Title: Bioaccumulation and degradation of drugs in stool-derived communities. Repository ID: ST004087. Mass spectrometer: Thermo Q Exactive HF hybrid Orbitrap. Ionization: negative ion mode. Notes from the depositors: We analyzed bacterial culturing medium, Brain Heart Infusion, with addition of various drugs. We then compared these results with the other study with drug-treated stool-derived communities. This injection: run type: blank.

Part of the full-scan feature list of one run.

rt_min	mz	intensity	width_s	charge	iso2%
0.54	383.0152	5.8e4	8	-	-
0.54	403.1224	4.5e4	3	-	-
0.54	161.0024	3.9e4	6	-	-
0.54	332.9915	2.3e5	2	-	-
0.54	241.9524	1.1e5	3	-	-
0.54	255.0487	9.6e4	3	-	-
0.54	303.9889	9.3e4	2	-	-
0.54	375.1295	9.3e4	3	-	-
0.54	415.2018	8.9e4	3	-	-
0.54	231.0679	8.2e4	2	-	-
0.54	353.9713	7.5e4	2	-	-
0.54	372.0513	7.5e4	2	-	-
0.54	267.0874	7.0e4	8	-	-
0.54	445.1709	6.6e4	8	-	-
0.54	417.1766	6.5e4	5	-	-
0.54	193.0088	6.4e4	18	-	-
0.54	345.1186	5.9e4	5	-	-
0.54	401.1816	5.6e4	5	-	-
0.54	285.0369	4.9e4	7	-	-
0.54	264.9920	4.5e4	5	-	-
0.54	445.0319	4.2e4	5	-	-
0.54	312.9337	4.0e4	3	-	-
0.55	261.1345	1.2e5	3	-	-
0.55	204.9721	1.2e5	3	-	-
0.55	301.0542	8.1e4	3	-	-
0.55	141.0161	6.7e4	4	-	-
0.55	304.9964	6.7e4	2	-	-
0.55	319.0210	4.6e4	12	-	-
0.56	85.0286	2.1e5	3	-	-
0.56	259.1553	1.5e5	4	-	-
0.56	203.1284	9.8e4	3	-	-
0.56	273.0070	8.9e4	2	-	-
0.56	221.0665	8.0e4	7	-	-
0.56	146.9701	4.5e4	11	-	-
0.56	315.0082	3.8e4	11	-	-
0.56	247.1187	2.1e5	5	-	-
0.56	259.0824	1.4e5	11	-	-
0.56	71.0129	1.2e5	5	-	-
0.56	247.0007	7.7e4	34	-	-
0.56	185.0451	7.3e4	6	-	-
0.56	112.9899	7.3e4	4	-	-
0.56	192.9323	4.5e4	6	-	-
0.57	286.9861	1.6e5	3	-	-
0.57	345.0806	6.7e4	2	-	-
0.57	186.1130	4.7e4	2	-	-
0.57	308.8639	3.7e4	8	-	-
0.58	127.0756	2.5e5	3	-	-
0.58	103.0391	2.4e5	1	-	-
0.58	112.9622	2.0e5	8	-	-
0.58	112.9896	6.4e4	8	-	-
0.58	331.0123	5.0e4	2	-	-
0.58	253.0305	4.8e4	10	-	-
0.58	353.0055	3.4e4	5	-	-
0.59	157.0864	2.3e5	3	-	-
0.59	140.9852	1.6e5	2	-	-
0.59	257.0667	7.3e4	6	-	-
0.59	387.0108	3.4e4	3	-	-
0.59	318.1243	1.8e5	3	-	-
0.59	115.0756	1.1e5	3	-	-
0.59	401.0587	1.0e5	8	-	-
0.59	248.9620	9.7e4	6	-	-
0.59	141.0550	5.3e4	7	-	-
0.59	218.9883	3.8e4	11	-	-
0.59	301.0018	3.6e4	5	-	-
0.59	168.9914	3.4e4	6	-	-
0.60	369.1213	1.8e5	5	-	-
0.60	359.0964	1.3e5	5	-	-
0.60	73.0286	7.6e4	2	-	-
0.60	171.0266	6.4e4	2	-	-
0.61	202.9645	2.0e5	3	-	-
0.61	308.0988	8.5e4	5	-	-
0.61	334.8636	5.6e4	9	-	-
0.61	153.0299	5.6e4	15	-	-
0.61	125.0236	5.0e4	4	-	-
0.61	326.9786	3.9e4	3	-	-
0.61	102.0188	3.6e4	10	-	-
0.61	408.8232	3.3e4	9	-	-
0.62	349.8673	1.1e5	11	-	-
0.62	191.9279	5.7e4	9	-	-
0.62	287.0133	4.2e4	14	-	-
0.62	349.0298	3.9e4	5	-	-
0.62	207.0506	3.7e4	8	-	-
0.62	299.0324	3.3e4	3	-	-
0.62	114.9333	3.3e4	11	-	-
0.62	152.0347	3.0e4	4	-	-
0.62	394.1732	1.1e5	5	-	-
0.62	345.0279	5.9e4	4	-	-
0.62	317.8303	5.4e4	9	-	-
0.62	233.9705	5.1e4	10	-	-
0.62	307.0196	4.8e4	11	-	-
0.62	172.8673	4.7e4	8	-	-
0.62	376.8126	4.7e4	9	-	-
0.62	367.0211	4.0e4	9	-	-
0.62	235.0035	3.5e4	3	-	-
0.62	336.9934	3.2e4	4	-	-
0.62	313.0912	2.5e4	3	-	-
0.63	180.8991	2.4e5	11	-	-
0.63	386.8415	2.2e5	10	1	-
0.63	340.8359	1.1e5	9	1	-
0.63	307.8561	7.7e4	12	-	-
0.63	335.8911	5.2e4	10	-	-
0.63	126.8802	5.0e4	11	-	-
0.63	403.0211	4.3e4	6	-	-
0.63	105.0175	3.2e4	4	-	-
0.63	128.8772	3.0e4	3	-	-
0.63	347.0171	2.3e4	3	-	-
0.63	231.1237	2.3e5	3	-	-
0.63	137.0349	9.1e4	9	-	-
0.63	194.9050	5.4e4	9	-	-
0.63	146.9710	4.2e4	9	-	-
0.63	187.9283	3.7e4	8	-	-
0.63	189.1127	3.4e4	5	-	-
0.64	315.8334	5.1e4	9	-	-
0.64	128.0088	4.4e4	11	-	-
0.64	196.9100	4.2e4	4	-	-
0.64	326.8300	4.0e4	6	-	-
0.64	449.0436	3.2e4	5	-	-
0.64	178.9930	3.2e4	5	-	-
0.64	192.9924	3.0e4	3	-	-
0.64	121.0098	2.8e4	5	-	-
0.64	294.8306	2.6e4	2	-	-
0.65	113.0236	1.7e5	7	-	-
0.65	131.0342	1.1e5	7	-	-
0.65	170.8702	6.9e4	10	-	-
0.65	111.0057	4.7e4	11	-	-
0.65	269.0222	4.2e4	8	-	-
0.65	401.0417	4.1e4	7	-	-
0.65	401.0055	3.9e4	3	-	-
0.65	326.9034	3.7e4	3	-	-
0.65	219.8452	3.6e4	3	-	-
0.65	134.0135	3.5e4	2	-	-
0.65	437.0238	3.3e4	2	-	-
0.65	276.9654	3.2e4	2	-	-
0.65	155.0344	3.0e4	3	-	-
0.65	140.9853	1.6e5	4	-	-
0.65	110.9749	4.6e4	6	-	-
0.65	145.9301	3.9e4	10	-	-
0.65	356.9997	3.6e4	7	-	-
0.65	447.0278	3.3e4	4	-	-
0.65	162.9981	3.2e4	8	-	-
0.65	252.9805	3.1e4	3	-	-
0.65	383.0341	2.9e4	2	-	-
0.65	375.0273	2.9e4	4	-	-
0.66	191.0557	9.4e4	3	-	-
0.66	138.9869	5.2e4	9	-	-
0.66	98.9383	3.8e4	8	-	-
0.66	399.0272	3.5e4	7	-	-
0.66	151.0006	3.2e4	4	-	-
0.66	359.0331	2.9e4	3	-	-
0.67	248.9218	1.6e5	8	-	-
0.67	244.9754	1.4e5	3	-	-
0.67	182.8961	6.4e4	10	-	-
0.67	185.8652	5.8e4	8	-	-
0.67	124.9542	4.9e4	4	-	-
0.67	148.9181	4.9e4	13	-	-
0.67	180.9725	4.7e4	12	-	-
0.67	321.8723	3.4e4	4	-	-
0.67	289.0285	3.3e4	4	-	-
0.67	357.0175	3.1e4	3	-	-
0.67	146.9652	1.7e5	5	-	-
0.67	101.0599	7.4e4	2	-	-
0.67	103.9194	5.0e4	14	-	-
0.67	384.8458	4.0e4	3	-	-
0.67	161.0025	3.6e4	5	-	-
0.67	293.0069	3.5e4	2	-	-
0.67	325.0305	3.4e4	5	-	-
0.67	477.0380	2.4e4	2	-	-
0.68	265.8774	1.3e5	6	-	-
0.68	143.8644	8.0e4	6	-	-
0.68	225.0613	5.1e4	12	-	-
0.68	238.9948	4.6e4	6	-	-
0.68	227.0558	3.7e4	5	-	-
0.68	366.8569	3.3e4	2	-	-
0.68	267.0263	3.1e4	4	-	-
0.68	265.8506	3.1e4	9	-	-
0.68	285.0983	2.9e4	2	-	-
0.68	315.1086	2.7e4	2	-	-
0.68	191.8546	9.1e4	8	-	-
0.68	292.8964	7.9e4	5	-	-
0.68	109.0099	6.3e4	9	-	-
0.68	212.8843	5.1e4	3	-	-
0.68	194.9239	4.8e4	13	-	-
0.68	285.0365	4.1e4	2	-	-
0.68	283.0014	3.9e4	2	-	-
0.68	381.0360	2.9e4	3	-	-
0.69	258.9160	2.4e5	12	-	-
0.69	241.8989	2.4e5	5	-	-
0.69	136.9090	1.2e5	12	-	-
0.69	141.8673	1.1e5	7	-	-
0.69	302.9811	1.1e5	7	-	-
0.69	276.0177	9.6e4	11	-	-
0.69	90.9867	8.1e4	4	-	-
0.69	275.9062	7.8e4	6	-	-
0.69	199.8865	6.5e4	6	-	-
0.69	190.8799	6.2e4	10	-	-
0.69	267.8744	4.7e4	5	-	-
0.69	225.0378	3.9e4	3	-	-
0.69	170.8836	3.3e4	3	-	-
0.69	123.0079	2.9e4	2	-	-
0.69	312.1722	2.6e4	3	-	-
